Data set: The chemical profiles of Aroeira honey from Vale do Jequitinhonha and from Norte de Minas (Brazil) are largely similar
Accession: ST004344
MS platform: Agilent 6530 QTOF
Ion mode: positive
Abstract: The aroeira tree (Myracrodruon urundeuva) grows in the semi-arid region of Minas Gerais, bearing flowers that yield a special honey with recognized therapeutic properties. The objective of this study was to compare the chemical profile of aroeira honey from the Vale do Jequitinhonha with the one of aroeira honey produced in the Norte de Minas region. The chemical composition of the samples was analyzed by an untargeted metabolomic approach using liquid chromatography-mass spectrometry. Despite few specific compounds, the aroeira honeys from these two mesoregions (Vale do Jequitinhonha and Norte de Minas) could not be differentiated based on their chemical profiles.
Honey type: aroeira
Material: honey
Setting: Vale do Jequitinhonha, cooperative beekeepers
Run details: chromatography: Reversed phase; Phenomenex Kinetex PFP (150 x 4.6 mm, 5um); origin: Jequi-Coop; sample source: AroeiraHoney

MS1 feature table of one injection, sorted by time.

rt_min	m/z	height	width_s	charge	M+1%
1.58	218.931	1.2e3	11	-	-
1.58	113.000	9.7e2	5	-	-
1.59	441.299	8.6e2	20	-	-
1.59	157.008	9.1e2	13	-	-
1.60	236.149	9.3e2	5	-	-
1.60	154.976	8.9e2	22	-	-
1.61	115.930	1.7e3	3	-	-
1.61	133.066	1.4e3	13	-	-
1.61	125.928	1.2e3	5	-	-
1.61	193.931	1.1e3	17	-	-
1.61	150.112	9.6e2	5	-	-
1.62	122.097	2.6e3	3	-	-
1.62	109.943	2.0e3	3	-	-
1.62	104.009	1.6e3	30	-	-
1.63	161.096	1.3e3	4	-	-
1.63	111.117	1.2e3	6	-	-
1.63	107.085	1.0e3	6	-	-
1.64	151.028	1.0e3	9	-	-
1.64	135.082	9.9e2	7	-	-
1.64	113.060	9.3e2	7	-	-
1.64	303.144	9.3e2	5	-	-
1.64	297.239	1.8e3	13	-	-
1.64	135.079	1.2e3	7	-	-
1.64	924.012	1.2e3	33	-	-
1.64	114.066	1.1e3	5	-	-
1.64	163.040	1.0e3	8	-	-
1.65	329.173	1.7e3	5	-	-
1.65	142.907	9.8e2	4	-	-
1.65	142.945	9.1e2	3	-	-
1.66	393.297	2.1e3	32	-	-
1.67	353.304	1.2e3	18	-	-
1.67	154.974	1.2e3	5	-	-
1.67	341.267	1.1e3	13	-	-
1.68	240.942	2.7e3	63	-	-
1.69	110.070	1.8e3	17	-	-
1.69	273.220	1.1e3	6	-	-
1.69	207.032	1.1e3	21	-	-
1.70	325.271	8.9e2	20	-	-
1.70	193.928	8.8e2	6	-	-
1.71	116.931	1.4e3	17	-	-
1.71	127.071	9.8e2	5	-	-
1.72	309.121	8.7e2	4	-	-
1.74	271.207	9.6e2	11	-	-
1.75	244.942	1.8e3	63	-	-
1.76	175.919	1.6e3	17	-	-
1.77	422.325	9.9e2	7	-	-
1.80	250.085	1.3e3	19	-	-
1.80	331.322	9.6e2	12	-	-
1.82	234.149	1.6e3	29	-	-
1.82	198.931	1.2e3	24	-	-
1.83	232.133	3.3e3	72	-	-
1.83	120.908	1.0e3	25	-	-
1.83	156.925	8.9e2	15	-	-
1.88	109.944	2.8e3	3	-	-
1.89	122.096	3.2e3	3	-	-
1.89	122.968	2.4e3	14	-	-
1.89	125.927	1.6e3	4	-	-
1.89	124.039	1.4e3	5	-	-
1.89	329.169	1.1e3	3	-	-
1.89	271.201	9.0e2	3	-	-
1.90	105.033	1.2e3	13	-	-
1.90	382.149	1.1e3	24	1	42
1.90	113.059	1.1e3	5	-	-
1.90	124.037	1.0e3	9	-	-
1.90	271.262	1.0e3	6	-	-
1.91	273.185	1.4e3	14	-	-
1.91	250.087	1.3e3	15	-	-
1.91	120.906	9.4e2	5	-	-
1.91	110.070	1.4e3	8	-	-
1.91	114.065	9.7e2	5	-	-
1.91	170.995	8.6e2	13	-	-
1.93	122.053	1.9e3	11	-	-
1.93	135.114	8.8e2	5	-	-
1.94	137.965	1.1e3	12	-	-
1.94	126.967	1.0e3	15	-	-
1.94	341.268	8.7e2	17	-	-
1.95	110.071	1.7e3	5	-	-
1.95	193.930	1.2e3	14	-	-
1.95	188.880	8.7e2	8	-	-
1.96	134.943	1.2e3	18	-	-
1.97	141.003	1.3e3	17	-	-
1.97	382.145	1.3e3	6	-	-
1.97	331.317	1.1e3	8	-	-
1.97	142.949	8.8e2	11	-	-
1.97	152.980	1.9e3	9	-	-
1.97	109.104	1.2e3	6	-	-
1.99	154.975	9.6e2	11	-	-
2.00	179.069	1.2e3	9	-	-
2.01	138.964	3.3e3	50	-	-
2.01	207.032	9.7e2	7	-	-
2.02	241.944	2.1e3	63	-	-
2.02	122.968	1.7e3	5	-	-
2.03	134.893	1.9e3	14	-	-
2.04	106.972	1.2e3	4	-	-
2.04	198.932	1.2e3	7	-	-
2.05	234.147	1.1e3	4	-	-
2.05	150.112	9.0e2	5	-	-
2.06	127.073	9.5e2	11	-	-
2.06	105.033	9.1e2	11	-	-
2.07	161.978	3.0e3	3	-	-
